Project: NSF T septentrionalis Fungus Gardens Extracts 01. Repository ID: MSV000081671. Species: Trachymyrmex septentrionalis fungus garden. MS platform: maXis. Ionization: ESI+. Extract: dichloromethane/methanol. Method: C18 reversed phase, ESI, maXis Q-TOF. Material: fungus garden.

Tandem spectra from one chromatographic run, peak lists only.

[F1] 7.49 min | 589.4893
mz,intensity
535.194,9
526.289,8
510.951,5
509.354,5
435.246,6
421.235,5
392.728,4
384.701,6
323.334,7
323.270,38
322.394,4
322.270,100
308.938,5
305.241,5
291.208,23
290.206,28
282.041,7
260.931,6

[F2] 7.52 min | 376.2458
mz,intensity
376.248,100
359.251,6
359.162,7
339.157,6
328.114,7
317.237,5
316.280,5
316.223,36
297.783,5
295.273,8
265.121,8
264.122,33
253.106,6
243.097,6
227.171,6
227.103,9
204.097,8
202.086,5

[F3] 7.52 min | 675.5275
mz,intensity
377.251,31
376.246,100
316.218,4
264.117,5

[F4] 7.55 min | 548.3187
mz,intensity
548.313,80
494.169,16
488.299,100
463.775,15
450.151,17
438.202,17
436.186,40
416.242,18
396.172,17
376.177,42
376.029,20
355.223,17
315.163,20
303.144,16
261.119,21
234.153,18
208.138,17
197.116,15

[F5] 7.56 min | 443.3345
mz,intensity
443.334,100
441.229,12
351.185,3
341.330,3
340.301,4
315.185,3
233.155,3
231.075,6
198.914,2
189.163,3

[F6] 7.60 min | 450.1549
mz,intensity
450.152,54
433.292,10
396.089,13
395.193,14
395.095,23
394.090,100
393.247,11
356.097,12
317.083,29
316.085,31
284.192,14
283.169,19
268.146,12
265.173,13
262.013,15
227.103,30
214.097,10
182.112,16

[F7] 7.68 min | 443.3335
mz,intensity
443.335,100
441.422,3
441.223,29
371.246,4
371.081,4
370.116,3
366.197,8
361.267,4
360.013,4
340.988,4
335.003,5
301.139,7
300.198,6
277.125,6
244.034,4
243.103,4
230.106,4
188.072,31

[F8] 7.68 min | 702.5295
mz,intensity
665.670,16
603.555,16
598.290,15
441.239,20
439.272,22
432.190,16
420.970,20
420.147,16
397.085,18
378.226,26
377.231,46
349.292,44
348.287,100
335.186,16
316.273,15
268.154,15
247.250,20
229.137,22

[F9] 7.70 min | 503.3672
mz,intensity
501.331,55
500.312,80
486.292,56
452.706,55
443.429,69
443.233,47
435.211,50
392.197,62
376.163,63
352.809,83
343.192,78
330.023,56
264.155,72
249.118,100
237.165,84
207.081,57
200.148,68
189.109,55

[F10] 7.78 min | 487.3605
mz,intensity
487.360,100
485.261,5
468.243,4
443.315,3
426.276,4
369.167,5
353.201,5
314.231,4
293.177,4
284.102,5
275.988,3
227.161,3
205.943,4
181.118,3

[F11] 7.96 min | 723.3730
mz,intensity
723.373,100
721.441,8
713.578,10
708.423,9
707.402,10
697.420,8
688.490,8
661.306,8
539.239,8
508.324,7
493.296,8
443.290,8
437.230,7
311.293,17
295.949,9
284.962,8
269.173,10
196.863,11

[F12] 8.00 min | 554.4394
mz,intensity
497.286,13
493.298,9
487.329,11
471.367,20
447.297,11
431.159,14
390.259,9
389.255,18
361.205,10
349.186,9
342.313,8
341.323,27
340.371,7
340.320,100
284.268,8
283.269,10
266.136,9
262.141,8
